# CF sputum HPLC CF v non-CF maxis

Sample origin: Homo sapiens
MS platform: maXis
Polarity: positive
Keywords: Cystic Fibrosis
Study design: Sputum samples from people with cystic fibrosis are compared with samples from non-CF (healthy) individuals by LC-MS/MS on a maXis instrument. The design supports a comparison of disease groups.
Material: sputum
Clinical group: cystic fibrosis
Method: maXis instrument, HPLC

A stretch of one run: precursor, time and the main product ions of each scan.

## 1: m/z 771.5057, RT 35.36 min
133.087 : 9
158.965 : 11
164.010 : 19
184.074 : 100
185.076 : 18
226.952 : 55
362.923 : 30
421.237 : 11
430.915 : 18
731.504 : 12

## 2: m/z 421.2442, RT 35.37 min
141.090 : 7
146.982 : 100
147.985 : 4
164.992 : 5
203.044 : 23
221.055 : 76
222.058 : 9
321.144 : 90
322.146 : 16
419.183 : 6

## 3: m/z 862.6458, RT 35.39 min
264.270 : 58
265.269 : 12
282.280 : 6
421.228 : 7
502.501 : 21
503.500 : 14
520.507 : 100
521.512 : 40
522.520 : 15
859.540 : 6

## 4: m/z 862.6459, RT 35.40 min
226.950 : 11
264.268 : 57
265.273 : 12
421.233 : 7
502.497 : 24
503.500 : 10
520.507 : 100
521.509 : 39
522.518 : 14
844.596 : 6

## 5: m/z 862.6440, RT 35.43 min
264.269 : 42
265.270 : 18
421.233 : 16
502.495 : 19
503.501 : 9
520.507 : 100
521.514 : 41
522.517 : 10
844.610 : 13
845.624 : 11

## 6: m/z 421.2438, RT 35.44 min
141.091 : 7
146.982 : 100
147.987 : 4
148.984 : 4
164.991 : 7
203.044 : 14
221.055 : 45
222.056 : 5
321.142 : 77
322.145 : 13

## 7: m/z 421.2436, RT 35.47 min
141.086 : 9
146.981 : 100
148.984 : 4
164.994 : 5
203.043 : 23
221.055 : 54
222.057 : 10
247.072 : 5
321.144 : 63
322.148 : 10

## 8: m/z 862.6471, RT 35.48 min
264.269 : 37
265.269 : 11
266.288 : 5
282.280 : 9
502.496 : 13
503.499 : 7
520.509 : 100
521.513 : 35
522.519 : 12
844.613 : 12

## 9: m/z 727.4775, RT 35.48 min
184.074 : 100
226.949 : 20
337.275 : 18
350.204 : 13
363.291 : 31
382.270 : 30
467.365 : 20
542.492 : 27
666.476 : 19
724.483 : 14

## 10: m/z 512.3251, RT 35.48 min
120.967 : 20
145.996 : 13
164.008 : 8
176.993 : 83
451.259 : 17
452.258 : 15
469.267 : 100
470.265 : 34
509.265 : 26
510.274 : 11

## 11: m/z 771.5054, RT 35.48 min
120.969 : 7
133.085 : 8
164.008 : 10
184.073 : 100
185.077 : 9
226.949 : 28
362.926 : 17
421.237 : 7
430.910 : 13
496.271 : 6

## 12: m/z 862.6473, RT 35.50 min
247.245 : 6
264.267 : 48
265.272 : 14
502.495 : 21
503.502 : 10
520.507 : 100
521.514 : 31
522.509 : 6
859.546 : 6
860.538 : 7

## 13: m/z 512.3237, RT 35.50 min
145.997 : 13
176.992 : 59
195.002 : 18
269.252 : 20
270.281 : 13
451.254 : 21
469.270 : 100
470.273 : 24
509.265 : 11
510.275 : 15

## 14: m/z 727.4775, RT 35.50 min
184.074 : 100
226.953 : 23
268.225 : 28
337.275 : 37
363.290 : 61
365.137 : 25
382.270 : 37
542.493 : 35
666.486 : 27
667.487 : 27

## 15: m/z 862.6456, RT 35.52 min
184.080 : 6
264.267 : 57
265.274 : 6
282.280 : 8
502.499 : 19
503.508 : 9
520.508 : 100
521.511 : 35
522.514 : 6
860.543 : 6

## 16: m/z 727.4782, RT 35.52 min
146.981 : 21
184.074 : 100
185.076 : 23
363.290 : 40
382.274 : 22
526.290 : 27
542.495 : 37
666.485 : 52
723.477 : 20
725.557 : 27

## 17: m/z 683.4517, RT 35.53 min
130.102 : 58
146.985 : 40
170.095 : 42
177.115 : 75
179.119 : 42
226.953 : 100
257.181 : 42
280.259 : 46
371.169 : 42
549.261 : 44

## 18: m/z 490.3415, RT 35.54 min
151.147 : 11
155.008 : 12
177.163 : 12
318.315 : 100
319.317 : 34
336.326 : 45
337.331 : 29
353.290 : 11
416.295 : 29
472.318 : 12

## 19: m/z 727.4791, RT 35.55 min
184.073 : 100
226.955 : 30
337.272 : 44
363.292 : 70
526.274 : 41
542.490 : 62
543.494 : 34
666.488 : 67
667.491 : 53
725.560 : 41

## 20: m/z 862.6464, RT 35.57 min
226.952 : 8
264.269 : 45
265.273 : 12
282.280 : 7
502.499 : 16
504.513 : 8
520.508 : 100
521.510 : 46
522.519 : 14
844.611 : 8

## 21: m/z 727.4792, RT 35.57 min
184.072 : 100
337.274 : 34
363.292 : 24
364.300 : 24
365.260 : 19
526.293 : 13
542.486 : 29
666.484 : 38
668.520 : 16
725.555 : 26

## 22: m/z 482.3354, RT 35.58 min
95.087 : 11
113.136 : 10
123.118 : 9
249.262 : 8
267.269 : 14
285.281 : 9
310.310 : 15
339.286 : 14
341.304 : 100
342.310 : 25

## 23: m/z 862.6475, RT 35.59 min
264.269 : 58
265.271 : 13
502.499 : 15
504.507 : 8
520.510 : 100
521.513 : 49
522.514 : 11
844.619 : 6
845.620 : 10
859.539 : 7

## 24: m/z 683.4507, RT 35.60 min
134.092 : 100
177.110 : 95
226.959 : 73
236.131 : 50
274.943 : 50
282.276 : 58
499.145 : 55
554.347 : 52
556.366 : 65
680.514 : 60

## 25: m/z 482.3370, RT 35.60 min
109.103 : 11
123.114 : 9
137.134 : 6
169.202 : 7
285.280 : 11
310.311 : 8
311.312 : 7
339.289 : 8
341.304 : 100
342.310 : 26

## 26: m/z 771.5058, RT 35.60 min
164.009 : 14
184.073 : 100
185.077 : 12
226.952 : 36
294.940 : 6
362.927 : 12
430.911 : 12
498.900 : 5
506.277 : 4
768.564 : 6

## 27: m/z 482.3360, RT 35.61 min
95.088 : 8
123.118 : 6
137.133 : 6
187.165 : 6
267.265 : 6
285.279 : 21
310.308 : 6
339.290 : 10
341.303 : 100
342.308 : 27

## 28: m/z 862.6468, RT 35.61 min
264.267 : 50
265.271 : 15
282.283 : 7
502.497 : 22
503.497 : 11
520.511 : 100
521.509 : 48
522.514 : 10
845.618 : 8
859.549 : 6

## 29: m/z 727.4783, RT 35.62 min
146.984 : 16
184.073 : 100
337.272 : 24
363.288 : 33
364.263 : 19
364.296 : 17
542.486 : 29
543.504 : 13
666.487 : 38
667.491 : 21

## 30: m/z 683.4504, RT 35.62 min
110.105 : 62
133.089 : 59
158.964 : 100
270.170 : 56
309.187 : 54
352.281 : 100
373.328 : 56
526.274 : 51
536.352 : 51
620.142 : 62

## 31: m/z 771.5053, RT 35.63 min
158.963 : 8
164.007 : 11
184.073 : 100
185.076 : 17
226.951 : 33
362.928 : 29
430.911 : 8
461.250 : 7
731.502 : 7
768.555 : 8

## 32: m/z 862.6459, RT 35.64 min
264.268 : 52
265.270 : 9
282.278 : 12
502.496 : 18
503.501 : 13
504.519 : 8
520.508 : 100
521.510 : 57
522.511 : 15
682.559 : 7

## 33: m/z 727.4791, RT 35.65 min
184.073 : 100
337.274 : 24
339.284 : 27
363.288 : 26
364.263 : 22
526.289 : 24
542.487 : 18
543.503 : 22
666.480 : 30
667.481 : 34

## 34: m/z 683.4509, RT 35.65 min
133.094 : 63
158.966 : 61
174.945 : 63
221.139 : 63
226.953 : 79
271.990 : 71
535.345 : 87
557.389 : 63
614.466 : 82
680.458 : 100

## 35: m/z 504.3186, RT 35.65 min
120.967 : 84
145.999 : 14
164.008 : 58
195.006 : 12
264.277 : 9
341.305 : 100
342.305 : 31
459.248 : 11
461.261 : 20
462.265 : 9

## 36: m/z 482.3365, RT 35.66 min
95.085 : 8
109.101 : 12
117.091 : 6
267.265 : 7
285.276 : 22
310.311 : 9
339.290 : 9
341.304 : 100
342.308 : 36
343.309 : 8

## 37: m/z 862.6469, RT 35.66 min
264.268 : 52
265.271 : 7
282.282 : 9
490.494 : 8
502.499 : 18
503.501 : 6
520.507 : 100
521.512 : 58
522.516 : 10
859.523 : 5

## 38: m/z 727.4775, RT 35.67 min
184.072 : 100
291.228 : 19
337.273 : 30
363.290 : 41
364.257 : 24
364.298 : 22
542.488 : 32
666.472 : 47
667.481 : 20
668.503 : 22

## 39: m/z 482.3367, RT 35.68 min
95.086 : 8
109.101 : 6
111.118 : 7
117.091 : 5
123.117 : 5
285.277 : 11
310.310 : 8
339.294 : 5
341.304 : 100
342.308 : 23

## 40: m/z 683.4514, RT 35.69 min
104.112 : 55
133.085 : 80
158.968 : 57
175.094 : 52
226.951 : 84
510.240 : 57
546.356 : 61
679.471 : 89
680.474 : 61
681.476 : 100

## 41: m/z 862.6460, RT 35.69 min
264.269 : 48
265.273 : 19
502.498 : 10
503.501 : 6
520.508 : 100
521.512 : 42
522.514 : 12
844.616 : 8
845.617 : 7
859.536 : 6

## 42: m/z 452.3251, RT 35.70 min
111.048 : 5
155.011 : 14
280.300 : 100
281.299 : 17
282.308 : 7
298.309 : 22
299.315 : 8
378.269 : 8
449.283 : 10
450.290 : 10

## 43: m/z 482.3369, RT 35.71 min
109.100 : 9
123.116 : 4
135.116 : 4
267.268 : 5
285.280 : 12
286.284 : 5
310.311 : 8
341.305 : 100
342.309 : 24
343.310 : 7

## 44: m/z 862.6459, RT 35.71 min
264.268 : 43
265.273 : 11
490.497 : 7
502.494 : 22
503.507 : 10
504.509 : 6
520.507 : 100
521.509 : 51
844.610 : 8
845.620 : 9

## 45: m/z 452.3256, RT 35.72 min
97.106 : 6
122.056 : 5
155.009 : 7
280.301 : 100
281.302 : 32
282.317 : 5
298.310 : 30
378.278 : 12
434.317 : 7
450.280 : 7

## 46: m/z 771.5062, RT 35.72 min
133.082 : 6
164.009 : 12
184.073 : 100
185.079 : 15
226.952 : 34
294.934 : 6
362.927 : 7
430.913 : 15
496.274 : 9
769.537 : 7

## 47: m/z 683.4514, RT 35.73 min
216.925 : 62
340.359 : 59
342.204 : 59
352.279 : 100
402.384 : 62
487.283 : 82
547.356 : 79
608.218 : 64
679.464 : 79
680.453 : 100

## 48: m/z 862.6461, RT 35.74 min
226.952 : 6
264.269 : 45
265.273 : 14
282.278 : 5
502.495 : 17
504.506 : 6
520.506 : 100
521.513 : 41
522.519 : 13
859.539 : 8

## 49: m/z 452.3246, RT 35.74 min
98.984 : 6
124.016 : 4
155.011 : 11
280.299 : 100
281.301 : 15
298.309 : 24
299.314 : 7
378.273 : 11
434.306 : 5
449.281 : 5

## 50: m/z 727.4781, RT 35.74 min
184.072 : 100
338.278 : 21
363.290 : 37
364.289 : 24
526.288 : 25
542.485 : 38
543.492 : 18
666.478 : 37
667.484 : 20
725.554 : 31

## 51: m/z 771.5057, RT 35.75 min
125.001 : 7
133.085 : 13
164.010 : 25
184.073 : 100
185.077 : 11
226.954 : 18
362.925 : 31
430.917 : 14
496.275 : 10
631.576 : 7

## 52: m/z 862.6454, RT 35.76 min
264.268 : 41
265.270 : 14
491.505 : 5
502.497 : 28
503.502 : 7
520.507 : 100
521.510 : 38
522.518 : 11
844.623 : 5
859.532 : 6

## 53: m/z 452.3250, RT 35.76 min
98.104 : 4
155.009 : 8
199.105 : 5
280.300 : 100
281.303 : 16
282.304 : 6
298.310 : 25
299.315 : 8
434.301 : 7
450.315 : 6

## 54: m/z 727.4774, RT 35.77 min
146.981 : 37
184.074 : 100
337.270 : 25
339.300 : 24
363.286 : 55
364.293 : 39
526.288 : 23
542.490 : 33
666.488 : 24
667.483 : 34

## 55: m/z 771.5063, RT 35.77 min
104.106 : 6
162.956 : 6
164.009 : 6
184.073 : 100
185.078 : 15
226.952 : 27
227.956 : 6
362.924 : 14
430.914 : 9
496.277 : 7

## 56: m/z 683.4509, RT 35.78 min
133.084 : 75
248.215 : 46
254.250 : 46
264.269 : 52
310.304 : 46
352.289 : 100
429.403 : 44
431.052 : 46
679.470 : 44
680.467 : 48

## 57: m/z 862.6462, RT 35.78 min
264.268 : 50
265.272 : 11
282.276 : 9
502.496 : 19
503.499 : 10
504.509 : 7
520.508 : 100
521.510 : 47
522.517 : 15
844.606 : 6

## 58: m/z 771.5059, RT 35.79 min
164.010 : 15
184.073 : 100
185.076 : 7
226.951 : 22
292.240 : 6
294.939 : 6
362.925 : 14
496.282 : 6
546.353 : 6
726.507 : 6

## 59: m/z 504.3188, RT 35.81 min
120.966 : 47
145.998 : 7
164.008 : 40
195.004 : 6
285.277 : 9
341.305 : 100
342.310 : 18
363.284 : 9
461.263 : 20
462.261 : 8

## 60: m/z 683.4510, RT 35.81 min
119.085 : 41
226.955 : 73
343.215 : 47
352.284 : 100
353.286 : 48
354.249 : 39
487.275 : 42
546.359 : 75
667.486 : 39
680.458 : 44

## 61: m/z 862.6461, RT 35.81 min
264.268 : 48
265.271 : 13
282.280 : 16
502.501 : 17
503.498 : 7
504.513 : 7
520.507 : 100
521.514 : 39
522.511 : 11
844.622 : 7

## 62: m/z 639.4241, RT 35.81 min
133.086 : 41
155.018 : 35
184.075 : 100
199.117 : 40
226.951 : 70
238.137 : 37
329.205 : 38
461.259 : 41
637.240 : 37
637.445 : 62

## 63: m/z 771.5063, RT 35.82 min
158.965 : 11
164.008 : 14
184.074 : 100
185.077 : 9
226.950 : 27
291.228 : 7
294.941 : 8
362.928 : 14
430.912 : 9
496.279 : 8

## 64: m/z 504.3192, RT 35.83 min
120.966 : 52
145.998 : 7
164.009 : 40
195.002 : 12
285.280 : 8
339.292 : 5
341.304 : 100
342.307 : 23
461.264 : 18
462.265 : 11

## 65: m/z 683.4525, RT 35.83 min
226.949 : 48
267.329 : 35
342.292 : 29
352.245 : 29
352.281 : 100
353.289 : 37
383.259 : 29
487.285 : 36
546.364 : 59
680.460 : 29

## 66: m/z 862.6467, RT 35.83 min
264.269 : 56
265.269 : 11
282.279 : 11
502.499 : 20
503.505 : 6
520.508 : 100
521.510 : 53
522.517 : 9
538.523 : 5
844.611 : 8

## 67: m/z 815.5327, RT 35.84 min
176.930 : 14
184.073 : 100
184.108 : 9
341.299 : 14
430.894 : 10
473.296 : 9
504.313 : 11
524.320 : 9
546.354 : 21
547.357 : 9

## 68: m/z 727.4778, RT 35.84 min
146.981 : 16
184.073 : 100
337.273 : 15
339.284 : 15
363.286 : 23
526.285 : 22
542.489 : 22
666.484 : 40
667.487 : 31
725.550 : 27

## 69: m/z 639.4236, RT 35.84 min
124.999 : 48
146.978 : 48
158.965 : 48
184.068 : 76
283.266 : 62
291.072 : 58
291.232 : 48
574.348 : 52
636.431 : 74
637.441 : 100

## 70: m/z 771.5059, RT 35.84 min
125.002 : 8
158.963 : 6
164.007 : 11
165.014 : 6
184.073 : 100
185.073 : 10
226.952 : 24
294.940 : 7
362.927 : 15
430.911 : 12

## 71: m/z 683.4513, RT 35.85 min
133.088 : 46
177.119 : 18
226.952 : 19
291.242 : 17
352.240 : 28
352.282 : 100
394.297 : 16
411.082 : 17
487.284 : 20
546.346 : 47

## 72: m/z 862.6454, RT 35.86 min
264.268 : 52
265.271 : 17
282.278 : 11
502.497 : 15
503.502 : 9
520.508 : 100
521.509 : 50
522.508 : 15
526.279 : 5
844.596 : 8

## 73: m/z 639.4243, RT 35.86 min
133.086 : 100
148.092 : 47
177.118 : 60
184.072 : 53
201.125 : 55
226.956 : 72
301.133 : 49
362.942 : 49
547.520 : 47
636.441 : 57

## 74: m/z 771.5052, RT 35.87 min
158.962 : 7
164.007 : 16
184.073 : 100
185.077 : 7
226.950 : 19
236.137 : 5
294.936 : 8
362.925 : 14
430.915 : 9
731.492 : 6

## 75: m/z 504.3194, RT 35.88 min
120.966 : 67
145.995 : 6
164.009 : 29
195.004 : 10
285.279 : 6
339.290 : 4
341.305 : 100
342.309 : 22
461.261 : 24
462.264 : 6

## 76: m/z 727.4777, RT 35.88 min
184.073 : 100
226.955 : 22
363.291 : 29
526.288 : 83
527.294 : 18
542.493 : 80
543.490 : 31
666.480 : 51
667.486 : 25
725.550 : 27

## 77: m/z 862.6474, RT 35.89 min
264.268 : 53
265.271 : 15
282.283 : 4
502.502 : 18
503.500 : 7
520.508 : 100
521.511 : 40
522.513 : 9
538.518 : 4
844.617 : 7

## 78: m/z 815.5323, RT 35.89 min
133.086 : 14
158.845 : 11
175.095 : 12
176.097 : 9
184.074 : 100
226.947 : 12
336.928 : 10
341.296 : 16
546.350 : 20
548.576 : 12

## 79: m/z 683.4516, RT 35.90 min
133.086 : 25
158.973 : 25
179.119 : 24
226.949 : 75
273.143 : 27
351.217 : 53
352.281 : 44
353.291 : 42
487.276 : 100
546.346 : 51

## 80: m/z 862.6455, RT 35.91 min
226.954 : 5
264.269 : 49
265.273 : 14
282.279 : 11
502.497 : 22
503.494 : 12
504.504 : 5
520.509 : 100
521.512 : 45
522.517 : 14

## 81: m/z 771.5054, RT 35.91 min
120.969 : 13
158.963 : 9
164.006 : 18
184.074 : 100
186.080 : 9
226.950 : 33
294.940 : 10
362.927 : 23
526.276 : 12
631.560 : 9

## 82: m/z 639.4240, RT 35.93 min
226.951 : 98
282.277 : 83
311.202 : 52
357.345 : 49
365.136 : 41
391.305 : 57
407.304 : 44
636.438 : 100
636.526 : 48
637.433 : 48

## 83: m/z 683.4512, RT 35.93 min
146.983 : 45
180.179 : 31
226.950 : 50
291.235 : 34
343.214 : 31
352.284 : 74
487.280 : 53
526.315 : 45
546.352 : 100
547.357 : 39

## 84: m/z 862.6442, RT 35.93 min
252.267 : 4
264.268 : 43
265.273 : 11
266.274 : 4
282.279 : 14
502.498 : 24
503.504 : 5
520.508 : 100
521.512 : 40
522.515 : 7

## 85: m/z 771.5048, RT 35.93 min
120.967 : 7
158.966 : 5
164.008 : 22
184.074 : 100
185.077 : 11
226.952 : 31
362.926 : 13
430.915 : 18
546.356 : 7
769.585 : 5

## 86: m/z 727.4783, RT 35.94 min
146.980 : 27
184.072 : 100
226.949 : 21
337.273 : 26
363.286 : 45
364.259 : 24
526.290 : 67
542.488 : 60
666.483 : 70
667.486 : 22

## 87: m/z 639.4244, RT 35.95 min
133.087 : 66
137.071 : 68
166.090 : 66
211.126 : 58
226.951 : 82
311.295 : 100
339.286 : 66
367.231 : 74
574.294 : 95
636.439 : 74

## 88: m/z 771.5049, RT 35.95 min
164.007 : 16
184.074 : 100
185.081 : 21
226.951 : 32
227.957 : 7
297.179 : 7
362.926 : 18
363.925 : 6
430.909 : 24
526.286 : 6

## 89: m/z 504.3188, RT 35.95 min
120.966 : 53
145.998 : 10
164.008 : 44
195.003 : 11
285.276 : 7
339.287 : 6
341.304 : 100
342.309 : 21
461.265 : 18
462.264 : 8

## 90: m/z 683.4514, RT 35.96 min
104.106 : 62
158.961 : 59
211.123 : 34
226.953 : 37
243.080 : 34
326.320 : 35
341.233 : 35
487.276 : 65
496.094 : 34
546.353 : 100

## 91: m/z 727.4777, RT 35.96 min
184.073 : 100
337.272 : 32
363.289 : 20
526.289 : 26
542.489 : 25
542.533 : 11
543.495 : 16
666.479 : 53
667.490 : 19
668.485 : 14

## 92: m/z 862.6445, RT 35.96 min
264.267 : 47
265.273 : 7
282.279 : 10
502.498 : 19
503.498 : 5
520.509 : 100
521.513 : 38
522.513 : 7
538.519 : 5
844.612 : 7

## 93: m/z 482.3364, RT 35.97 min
95.085 : 9
97.100 : 6
123.118 : 6
137.136 : 8
151.148 : 6
285.278 : 14
310.308 : 13
341.304 : 100
342.310 : 28
343.311 : 6

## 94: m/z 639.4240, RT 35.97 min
121.067 : 48
194.124 : 52
195.120 : 54
226.952 : 100
306.954 : 58
338.276 : 48
365.138 : 65
463.225 : 52
636.444 : 58
637.431 : 50

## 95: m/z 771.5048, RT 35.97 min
164.006 : 7
177.113 : 8
184.074 : 100
185.073 : 8
226.954 : 33
292.237 : 7
362.927 : 17
430.909 : 17
431.924 : 7
708.495 : 7

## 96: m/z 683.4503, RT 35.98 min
176.975 : 29
226.954 : 41
336.264 : 29
338.100 : 27
344.218 : 27
411.076 : 26
450.342 : 27
487.284 : 100
546.360 : 65
548.365 : 35

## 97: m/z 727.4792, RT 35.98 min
146.981 : 14
184.076 : 100
337.280 : 14
363.290 : 28
526.290 : 15
542.489 : 44
543.499 : 18
666.482 : 49
667.480 : 33
725.558 : 21

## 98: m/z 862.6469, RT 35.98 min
252.268 : 6
264.270 : 45
265.270 : 15
282.279 : 9
490.496 : 7
502.497 : 16
503.506 : 12
520.509 : 100
521.512 : 50
522.519 : 8

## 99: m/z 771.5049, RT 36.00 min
158.967 : 6
164.011 : 12
183.937 : 5
184.073 : 100
185.079 : 5
226.953 : 33
362.924 : 22
363.929 : 6
430.915 : 10
768.549 : 6

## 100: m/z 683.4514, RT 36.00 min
133.087 : 25
226.952 : 31
262.117 : 26
266.306 : 25
292.230 : 24
487.280 : 47
546.350 : 100
547.363 : 32
680.380 : 25
681.095 : 24

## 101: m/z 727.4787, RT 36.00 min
146.979 : 17
184.074 : 100
226.951 : 21
363.288 : 17
526.279 : 20
542.488 : 27
666.485 : 53
667.491 : 29
668.490 : 13
725.557 : 18

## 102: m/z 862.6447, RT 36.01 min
264.268 : 54
265.272 : 19
282.281 : 6
502.499 : 24
504.505 : 6
520.508 : 100
521.512 : 34
522.513 : 8
683.571 : 5
844.619 : 11

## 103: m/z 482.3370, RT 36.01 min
111.118 : 9
123.116 : 6
267.271 : 12
285.278 : 7
310.311 : 11
339.288 : 13
340.293 : 6
341.302 : 100
342.307 : 30
343.313 : 10

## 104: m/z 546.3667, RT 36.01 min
104.106 : 5
146.982 : 100
267.263 : 5
268.267 : 5
341.305 : 68
342.310 : 20
343.306 : 6
487.279 : 41
488.276 : 11
489.296 : 8

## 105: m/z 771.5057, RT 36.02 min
146.982 : 6
164.009 : 12
184.074 : 100
185.076 : 8
186.074 : 4
226.952 : 27
362.926 : 18
430.913 : 8
631.573 : 5
707.491 : 4

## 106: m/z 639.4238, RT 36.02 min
184.070 : 100
226.951 : 98
264.922 : 54
291.228 : 48
292.237 : 52
391.314 : 50
427.761 : 52
601.491 : 60
633.311 : 50
636.432 : 65

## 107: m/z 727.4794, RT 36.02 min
133.087 : 18
146.982 : 24
184.074 : 100
226.953 : 16
337.273 : 30
363.292 : 15
542.487 : 38
666.484 : 59
667.498 : 16
725.552 : 23

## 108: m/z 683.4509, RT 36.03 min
146.980 : 49
198.974 : 25
226.949 : 51
292.235 : 24
341.305 : 29
411.096 : 34
412.097 : 28
487.275 : 61
546.351 : 100
547.357 : 79

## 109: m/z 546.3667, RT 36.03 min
146.981 : 100
164.993 : 6
270.280 : 4
285.275 : 5
341.303 : 68
342.307 : 12
363.286 : 5
411.098 : 5
487.276 : 38
488.282 : 8

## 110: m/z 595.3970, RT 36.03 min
104.109 : 100
133.088 : 29
156.079 : 30
184.075 : 41
252.866 : 31
293.230 : 33
314.224 : 30
337.110 : 33
423.098 : 30
593.407 : 52

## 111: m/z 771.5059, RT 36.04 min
164.008 : 20
184.073 : 100
185.080 : 12
226.952 : 52
294.934 : 12
362.927 : 13
363.924 : 9
430.911 : 13
629.565 : 10
768.526 : 8

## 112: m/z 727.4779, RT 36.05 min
146.981 : 19
184.073 : 100
226.953 : 19
279.275 : 19
337.274 : 32
363.286 : 26
542.486 : 45
543.488 : 27
666.484 : 36
725.548 : 32

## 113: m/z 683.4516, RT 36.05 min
149.095 : 30
226.948 : 64
264.268 : 44
341.207 : 31
341.303 : 45
411.090 : 42
546.347 : 100
546.506 : 30
547.359 : 74
570.851 : 30

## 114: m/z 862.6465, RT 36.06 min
252.268 : 5
264.269 : 50
265.272 : 14
490.500 : 5
502.494 : 19
503.496 : 7
520.507 : 100
521.509 : 35
522.511 : 6
844.616 : 5

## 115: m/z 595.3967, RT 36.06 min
104.108 : 100
106.951 : 52
121.067 : 60
129.987 : 52
134.987 : 57
158.965 : 60
184.073 : 83
319.226 : 57
591.401 : 64
592.405 : 55

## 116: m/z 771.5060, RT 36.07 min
117.093 : 4
164.008 : 6
184.073 : 100
226.955 : 31
294.940 : 6
362.925 : 15
430.914 : 13
767.527 : 5
767.575 : 5
768.558 : 4

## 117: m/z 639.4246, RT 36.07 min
113.130 : 30
137.074 : 41
138.137 : 34
177.113 : 50
226.950 : 100
227.962 : 47
254.256 : 30
282.278 : 61
361.232 : 30
615.650 : 34

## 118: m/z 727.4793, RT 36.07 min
184.072 : 100
226.951 : 24
337.275 : 21
363.290 : 25
393.287 : 15
542.487 : 41
543.493 : 44
666.486 : 67
667.476 : 37
725.553 : 27
